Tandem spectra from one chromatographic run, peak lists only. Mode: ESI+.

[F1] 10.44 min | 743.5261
mz,intensity
115.070,234
117.087,486
157.117,222
175.128,562
186.121,276
233.172,619
309.277,999
389.257,293
397.380,199
447.287,375
505.336,538
506.337,227
563.380,322
583.393,174
679.455,433
737.493,248
738.501,230
741.507,224

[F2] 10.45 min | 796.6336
mz,intensity
115.070,312
117.088,250
157.118,361
175.131,383
215.156,161
233.172,303
309.278,182
310.280,238
389.252,182
483.355,270
496.334,166
505.335,176
563.371,280
621.418,306
679.458,291
737.512,196
793.665,192
796.633,999

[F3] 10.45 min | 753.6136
mz,intensity
109.100,52
117.085,50
137.136,54
164.082,53
189.162,73
195.096,66
201.071,62
203.107,57
205.122,55
227.194,88
261.062,52
337.088,72
337.300,63
365.132,58
447.325,51
683.467,57
751.604,999
753.607,284

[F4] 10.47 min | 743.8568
mz,intensity
115.071,299
117.086,564
157.120,390
175.130,865
176.137,262
233.172,490
291.214,268
309.277,999
349.258,262
447.293,470
505.331,326
563.377,388
564.378,210
621.425,241
679.463,354
737.506,325
741.505,261
741.558,227

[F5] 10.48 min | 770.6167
mz,intensity
139.089,82
151.105,98
217.077,87
226.945,120
233.974,87
239.230,91
283.265,158
284.264,125
309.215,95
369.242,93
430.917,78
519.310,87
591.465,81
745.179,84
745.500,146
767.568,147
768.585,112
770.615,999

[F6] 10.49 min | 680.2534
mz,intensity
283.260,27
337.102,434
338.106,91
365.134,999
366.137,221
367.140,39

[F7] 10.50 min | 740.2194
mz,intensity
115.072,390
117.088,903
157.119,533
175.129,999
215.143,299
233.171,876
291.216,408
380.248,272
389.247,348
438.287,250
447.295,343
505.328,280
561.355,290
563.375,312
621.416,362
679.459,395
737.494,448
738.503,302

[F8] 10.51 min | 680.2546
mz,intensity
283.262,22
337.103,479
338.105,89
365.134,999
366.138,221
367.141,34

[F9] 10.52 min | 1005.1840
mz,intensity
165.094,57
322.175,60
337.154,61
355.175,58
366.196,56
463.867,55
466.316,79
486.350,114
513.393,300
514.405,86
557.423,165
645.469,57
1001.696,438
1002.118,61
1002.202,999
1002.710,477
1003.200,398
1005.178,452

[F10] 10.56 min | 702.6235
mz,intensity
135.109,58
149.126,72
163.075,162
184.072,58
226.951,82
309.277,999
310.279,410
311.292,239
355.072,68
365.135,959
387.247,82
388.254,95
419.300,106
425.337,53
437.231,54
635.397,50
699.554,91
700.552,66

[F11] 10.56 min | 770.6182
mz,intensity
82.066,158
149.092,175
155.104,189
226.945,309
283.257,225
284.268,169
285.264,178
307.241,207
320.862,228
333.194,185
337.101,173
365.143,257
369.358,155
397.383,213
670.436,141
766.653,149
767.612,150
770.625,999

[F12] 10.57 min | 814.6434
mz,intensity
184.067,259
217.125,231
226.945,356
264.270,315
283.279,296
284.267,278
285.269,333
287.091,202
337.103,441
340.275,200
365.141,212
466.345,208
531.407,421
533.430,305
811.594,353
811.643,539
812.660,229
814.649,999

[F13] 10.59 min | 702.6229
mz,intensity
133.084,41
163.075,43
177.108,55
226.955,43
309.276,999
310.279,146
311.287,321
312.290,71
365.137,495
387.264,76
388.251,50
419.291,99
420.294,51
479.260,52
583.468,40
591.385,106
699.550,78
700.550,45

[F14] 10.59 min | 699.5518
mz,intensity
95.082,79
113.128,77
123.081,96
161.126,85
163.068,115
164.081,104
218.099,70
293.166,71
309.277,999
337.103,134
383.114,106
387.252,340
388.254,133
389.243,100
639.537,69
696.579,84
697.589,111
699.550,145

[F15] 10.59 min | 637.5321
mz,intensity
133.093,117
134.999,117
195.136,112
226.947,195
282.044,101
295.197,204
296.206,101
325.189,223
327.221,120
337.106,264
338.109,114
351.230,115
365.135,170
583.900,108
634.531,171
635.495,112
635.541,160
637.535,999

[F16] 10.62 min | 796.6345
mz,intensity
87.038,274
117.075,229
117.089,251
157.121,226
165.086,242
175.130,999
233.171,674
309.277,265
365.143,268
380.240,257
389.248,233
563.376,298
621.426,229
679.463,662
680.464,252
737.496,399
738.502,219
796.634,879

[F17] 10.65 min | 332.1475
mz,intensity
105.029,959
105.068,27
106.031,100
135.110,33
149.056,999
149.099,26
150.059,123
163.085,21
240.264,22
268.098,23

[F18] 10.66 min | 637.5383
mz,intensity
95.077,72
158.962,124
185.156,84
215.097,76
217.102,92
222.221,75
239.137,113
269.192,74
295.197,208
325.197,200
326.206,113
327.229,255
337.107,210
338.111,77
365.141,105
533.346,68
635.513,142
637.530,999

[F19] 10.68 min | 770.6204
mz,intensity
95.061,76
145.093,102
147.112,78
149.129,117
184.070,102
218.920,78
337.104,106
338.104,77
366.152,92
371.233,77
411.392,76
483.386,77
745.175,219
745.512,129
756.780,77
766.594,91
767.638,83
770.615,999

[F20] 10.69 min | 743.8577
mz,intensity
117.087,841
157.119,638
175.129,999
186.120,330
215.143,343
233.172,916
244.163,359
273.185,467
309.277,800
389.251,478
447.292,841
467.310,416
496.328,345
505.335,521
563.376,525
621.415,448
679.460,413
737.499,636

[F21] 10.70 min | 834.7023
mz,intensity
117.087,42
133.078,35
157.118,55
161.117,52
175.127,51
183.208,29
271.266,31
295.182,32
309.278,999
310.279,144
407.301,42
447.288,36
581.420,30
621.424,61
831.640,41
831.683,75
832.677,64
834.701,249

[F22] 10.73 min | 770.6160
mz,intensity
118.094,210
133.096,202
147.113,185
194.997,187
199.139,305
226.951,292
229.204,236
234.020,244
299.972,225
303.154,185
329.200,196
337.103,547
365.129,250
397.378,347
744.831,498
767.565,187
768.630,326
770.618,999

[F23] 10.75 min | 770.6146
mz,intensity
149.130,121
175.131,122
226.949,380
245.146,97
283.258,192
284.262,289
285.264,102
331.298,100
337.309,146
362.946,119
745.172,264
746.200,120
767.594,298
767.653,186
768.605,139
768.662,98
768.724,107
770.618,999

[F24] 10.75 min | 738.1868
mz,intensity
115.070,384
117.087,571
157.119,464
166.125,219
175.129,832
176.134,198
195.144,198
215.139,216
233.172,999
270.708,291
291.216,327
389.251,358
407.298,211
447.288,260
505.336,379
563.374,361
621.415,339
679.456,289

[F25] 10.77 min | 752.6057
mz,intensity
81.065,48
123.032,51
141.163,52
184.066,54
287.159,53
310.275,75
311.292,137
312.293,60
437.286,50
465.319,85
466.315,51
466.344,58
493.665,63
681.566,47
698.959,46
749.606,239
750.605,131
752.608,999

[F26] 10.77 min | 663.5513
mz,intensity
95.079,93
185.128,103
233.082,81
255.229,109
283.268,105
293.284,85
297.260,94
309.272,124
310.277,200
311.290,442
312.298,88
319.191,87
347.211,94
365.129,161
449.038,86
621.423,87
661.541,106
663.560,999

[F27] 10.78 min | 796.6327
mz,intensity
101.091,151
117.088,619
157.099,233
157.118,154
159.137,162
175.129,533
186.120,180
233.171,467
291.214,177
311.292,160
447.288,245
448.303,165
505.338,359
563.377,601
621.418,263
679.457,405
737.509,200
796.627,999

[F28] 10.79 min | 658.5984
mz,intensity
85.096,36
158.961,42
216.920,63
226.950,59
282.276,93
283.259,70
309.277,999
310.282,200
311.291,335
319.186,54
337.101,74
343.223,40
345.195,59
345.237,316
346.240,46
365.134,42
588.530,79
638.607,45

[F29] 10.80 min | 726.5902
mz,intensity
95.078,33
107.080,77
135.078,42
145.098,34
156.146,34
216.918,53
246.146,37
283.261,136
284.263,80
297.096,44
337.098,46
392.207,33
441.293,46
455.324,35
679.462,44
723.586,77
724.600,44
726.589,999

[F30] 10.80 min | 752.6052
mz,intensity
117.087,62
175.135,44
251.157,50
271.124,42
291.162,45
309.278,68
311.289,188
312.290,61
326.837,42
353.223,42
414.207,46
455.295,49
466.331,65
749.448,51
749.601,120
750.581,81
750.636,54
752.605,999

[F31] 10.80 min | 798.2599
mz,intensity
117.090,669
137.098,294
157.118,537
175.131,807
233.172,887
273.195,243
291.205,283
365.137,262
389.245,336
447.294,528
541.398,336
621.419,276
674.491,276
679.463,300
737.497,394
795.554,379
795.628,999
796.633,799

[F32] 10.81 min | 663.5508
mz,intensity
107.081,98
125.091,73
149.126,68
216.918,97
226.945,74
233.072,71
251.124,93
309.274,112
311.291,196
312.294,248
327.233,75
341.210,68
365.139,118
366.136,86
379.264,75
466.798,70
630.459,80
663.550,999

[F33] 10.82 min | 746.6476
mz,intensity
175.132,63
309.276,999
310.279,224
311.289,75
380.246,91
389.249,69
409.265,109
409.763,61
438.284,100
438.786,65
447.289,69
467.305,59
496.329,79
496.832,89
505.331,89
621.421,65
737.499,90
744.838,364

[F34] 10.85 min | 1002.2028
mz,intensity
337.111,45
362.923,36
375.235,48
486.856,36
488.310,46
508.364,64
513.388,133
514.407,96
530.375,46
557.417,165
558.420,36
605.403,36
627.404,36
666.561,37
685.490,36
689.492,41
999.740,45
1002.209,999

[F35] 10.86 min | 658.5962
mz,intensity
82.936,66
161.127,70
171.113,133
205.102,65
217.071,71
226.952,69
290.208,64
301.171,84
309.276,999
310.279,321
311.293,478
313.207,70
345.158,64
345.230,152
346.252,133
373.271,110
655.485,65
656.533,130

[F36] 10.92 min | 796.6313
mz,intensity
115.071,278
117.084,433
175.130,999
186.118,222
215.140,236
233.172,439
291.214,480
389.249,488
447.296,379
467.306,238
496.324,257
505.331,351
563.374,312
621.418,294
629.451,382
737.487,235
794.602,223
796.635,836

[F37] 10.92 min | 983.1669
mz,intensity
125.092,180
218.914,151
278.168,199
333.661,154
419.244,143
444.297,150
464.349,164
466.323,143
513.397,410
514.403,183
557.413,222
668.051,140
689.408,148
855.319,150
979.699,777
980.202,695
980.694,999
981.205,302

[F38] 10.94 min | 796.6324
mz,intensity
115.072,409
117.086,516
157.120,335
175.130,999
186.127,240
215.140,306
233.172,491
389.246,429
447.290,400
505.333,237
506.335,374
525.342,271
563.373,604
621.416,398
679.456,300
729.366,279
737.503,658
796.636,477

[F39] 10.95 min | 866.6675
mz,intensity
159.132,89
239.148,120
243.113,95
261.192,99
283.258,112
297.279,183
309.276,205
315.256,91
426.392,99
468.672,131
521.354,112
581.419,102
663.537,110
698.438,97
863.689,191
864.666,98
864.713,91
866.664,999

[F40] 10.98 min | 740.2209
mz,intensity
115.072,230
117.087,593
157.120,409
175.129,999
186.122,437
215.143,407
233.172,796
244.166,234
291.215,383
389.252,354
447.292,276
467.304,236
505.335,669
563.378,420
621.414,345
679.458,325
737.501,561
738.505,225

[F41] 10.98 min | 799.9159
mz,intensity
99.075,236
117.089,457
137.099,330
157.117,319
175.129,999
186.121,433
233.172,864
244.163,321
291.213,314
389.251,238
438.785,325
447.295,508
467.306,425
505.335,383
583.381,246
795.539,411
796.642,450
797.624,401

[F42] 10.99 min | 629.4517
mz,intensity
158.956,47
175.035,47
187.149,61
224.146,52
233.073,686
234.072,67
249.257,49
261.101,59
283.155,51
283.260,999
284.266,70
289.319,75
309.274,192
355.076,48
366.989,51
371.236,49
389.250,66
629.445,222

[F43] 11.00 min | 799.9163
mz,intensity
115.071,335
117.089,598
157.119,581
175.129,826
186.118,368
215.159,370
233.174,999
291.214,297
447.295,477
467.309,422
505.344,340
563.375,553
621.422,327
679.461,289
737.502,325
795.557,422
796.640,710
797.650,338

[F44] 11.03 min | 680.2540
mz,intensity
283.261,196
284.265,87
337.103,429
338.105,102
365.133,999
366.138,269
367.142,38

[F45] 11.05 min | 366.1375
mz,intensity
105.029,577
164.913,577
168.079,440
182.993,405
184.890,479
245.101,428
366.137,999

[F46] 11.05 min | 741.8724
mz,intensity
117.088,789
157.118,592
175.130,712
215.144,394
233.172,999
244.164,460
291.213,509
389.251,561
409.267,374
438.281,403
438.789,366
447.292,549
467.306,487
505.336,677
563.375,525
621.414,374
679.458,624
737.504,649

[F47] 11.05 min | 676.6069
mz,intensity
283.260,730
284.263,155
337.102,387
338.106,55
365.133,999
366.137,137

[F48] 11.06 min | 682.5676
mz,intensity
337.102,564
338.106,156
339.105,23
365.134,999
366.137,435
367.142,74
682.567,379

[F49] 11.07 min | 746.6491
mz,intensity
117.087,61
309.276,999
310.280,234
311.293,157
389.251,99
409.266,96
409.766,64
438.288,75
447.293,111
467.309,67
467.810,75
496.328,91
505.329,67
525.346,118
525.853,78
679.454,66
737.496,65
744.842,342

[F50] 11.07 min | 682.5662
mz,intensity
337.102,606
338.108,195
339.108,53
365.134,999
366.139,442
367.140,73
682.567,282

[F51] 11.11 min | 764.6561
mz,intensity
147.111,107
184.074,133
283.259,999
284.262,260
335.231,134
409.265,90
455.316,181
467.307,89
479.348,89
497.341,104
553.371,99
629.453,124
630.449,88
640.417,92
744.838,161
761.616,107
762.608,120
762.693,101

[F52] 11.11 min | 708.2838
mz,intensity
311.294,42
365.134,999
366.135,196
367.141,40

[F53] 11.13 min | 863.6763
mz,intensity
105.067,257
107.078,468
155.100,566
173.121,344
226.946,509
235.014,249
249.117,306
285.226,246
332.198,268
339.339,503
365.129,336
479.305,273
549.411,273
725.579,268
859.643,268
861.649,303
861.726,279
863.684,999

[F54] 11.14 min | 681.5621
mz,intensity
284.263,27
337.101,425
338.105,88
365.133,999
366.136,227
367.142,32
681.561,383

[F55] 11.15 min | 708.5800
mz,intensity
311.289,23
365.134,999
366.138,271
708.579,310

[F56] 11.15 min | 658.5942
mz,intensity
115.070,29
136.045,32
167.103,32
195.118,68
216.918,30
225.070,86
250.244,27
261.158,28
268.259,27
275.134,29
280.264,27
283.259,41
309.276,999
310.282,268
311.291,273
320.188,33
345.236,243
356.933,29

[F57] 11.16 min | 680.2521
mz,intensity
283.260,245
284.263,68
337.102,432
338.103,101
365.133,999
366.138,205
367.139,38

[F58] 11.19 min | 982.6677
mz,intensity
165.098,92
166.086,76
323.164,74
328.213,72
330.679,87
332.733,79
508.379,81
513.395,175
514.385,185
557.406,232
558.420,123
595.916,78
645.478,87
689.498,88
979.695,611
980.199,415
980.692,731
982.670,999

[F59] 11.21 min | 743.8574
mz,intensity
117.086,617
157.118,501
175.130,400
186.120,543
233.173,609
244.163,469
273.185,387
291.217,278
309.276,999
389.249,403
438.786,256
447.293,579
467.307,294
505.334,611
563.376,383
621.417,482
679.457,512
737.500,420

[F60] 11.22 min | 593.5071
mz,intensity
90.972,57
134.999,51
159.114,55
207.140,48
251.114,63
252.873,52
258.145,65
275.074,55
277.184,63
286.271,42
307.306,49
310.292,47
321.040,49
324.904,52
366.145,71
590.457,43
591.495,147
593.510,999

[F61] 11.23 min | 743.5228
mz,intensity
115.071,349
117.087,605
157.118,449
175.129,494
186.120,319
233.171,608
244.161,220
291.213,397
309.276,999
389.248,289
409.262,253
438.283,259
447.286,429
505.333,414
563.377,243
621.414,315
679.455,443
737.507,310

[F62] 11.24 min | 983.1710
mz,intensity
114.069,96
135.102,86
196.206,92
249.110,112
354.327,123
383.248,88
444.286,85
509.853,89
513.385,140
514.398,90
557.410,268
558.420,84
979.719,183
980.183,999
980.356,116
980.695,578
981.210,156
983.174,317

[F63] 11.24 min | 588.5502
mz,intensity
127.139,58
137.086,54
158.964,43
199.135,48
208.214,57
243.280,63
283.259,999
284.266,225
284.808,40
285.243,56
330.291,60
337.106,57
355.146,49
365.160,51
401.244,51
489.224,48
585.503,48

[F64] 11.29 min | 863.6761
mz,intensity
124.082,361
125.097,339
151.102,365
191.173,361
207.076,496
221.134,361
267.210,412
283.257,419
309.277,773
383.349,343
425.374,514
449.350,438
453.252,361
548.427,492
653.499,485
696.541,361
861.628,434
861.697,999

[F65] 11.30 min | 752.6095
mz,intensity
115.066,60
117.083,92
135.111,77
291.199,94
300.897,51
310.285,98
311.289,82
312.301,91
353.231,110
408.744,53
437.299,63
453.298,67
561.357,55
563.371,62
680.443,62
749.603,189
750.605,123
752.607,999

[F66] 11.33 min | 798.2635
mz,intensity
115.070,284
117.086,399
157.117,245
175.131,999
186.125,377
195.147,211
233.171,343
291.211,370
447.290,274
467.317,244
505.338,213
563.377,406
679.460,316
737.496,205
738.500,268
795.548,316
795.624,315
796.541,293

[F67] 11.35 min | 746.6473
mz,intensity
175.130,55
309.275,999
310.280,275
311.289,57
312.297,36
351.216,44
365.133,67
389.249,59
438.278,73
467.309,36
467.812,55
525.352,87
676.586,65
679.463,40
737.498,37
743.568,39
744.837,266
746.643,72

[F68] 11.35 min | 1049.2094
mz,intensity
121.096,141
466.788,160
513.389,226
513.425,112
514.542,112
557.431,187
558.419,254
618.968,128
689.491,248
704.621,106
1045.728,804
1046.089,108
1046.222,999
1046.404,107
1046.731,825
1047.244,567
1047.322,134
1049.201,807

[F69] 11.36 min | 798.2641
mz,intensity
117.085,658
157.118,175
159.131,193
175.129,999
233.171,373
234.178,163
244.161,205
291.215,560
389.252,225
438.277,186
447.296,398
621.421,226
679.480,183
737.509,387
795.536,263
795.623,472
796.552,253
796.624,449

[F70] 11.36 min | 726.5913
mz,intensity
121.096,220
147.110,269
159.115,218
165.157,209
191.043,195
215.173,255
226.950,280
262.250,207
283.275,240
317.201,224
385.238,450
397.390,327
437.774,195
451.153,232
706.623,220
724.574,348
724.617,272
726.594,999

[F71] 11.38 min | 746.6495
mz,intensity
117.085,70
226.950,58
309.276,999
310.280,198
365.134,45
380.240,48
409.263,67
438.282,61
467.307,82
525.345,42
583.880,39
622.419,38
676.581,47
677.592,37
679.451,52
737.498,41
743.618,40
744.842,117

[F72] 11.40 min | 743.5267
mz,intensity
101.091,170
117.086,369
157.117,191
175.130,459
233.170,416
291.218,152
309.277,999
389.248,200
409.268,236
438.286,294
447.293,187
448.281,163
505.332,249
563.381,233
583.381,152
621.415,238
679.465,264
737.506,185

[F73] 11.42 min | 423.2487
mz,intensity
134.982,278
135.985,70
149.016,68
152.992,553
153.020,116
162.975,372
165.121,55
180.985,999
181.992,110
185.968,59
211.154,94
237.052,70
365.131,55
421.249,60

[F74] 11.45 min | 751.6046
mz,intensity
115.070,80
117.084,76
179.144,68
226.949,124
233.167,62
309.274,131
310.275,114
311.286,91
337.097,77
351.213,62
417.246,82
439.316,83
621.416,58
737.508,67
748.586,112
749.602,138
749.679,75
751.601,999

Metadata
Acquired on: maXis
Study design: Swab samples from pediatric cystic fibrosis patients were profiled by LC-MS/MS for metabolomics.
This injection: method: maXis LC-MS/MS; run type: blank
Title: Pediatric CF samples
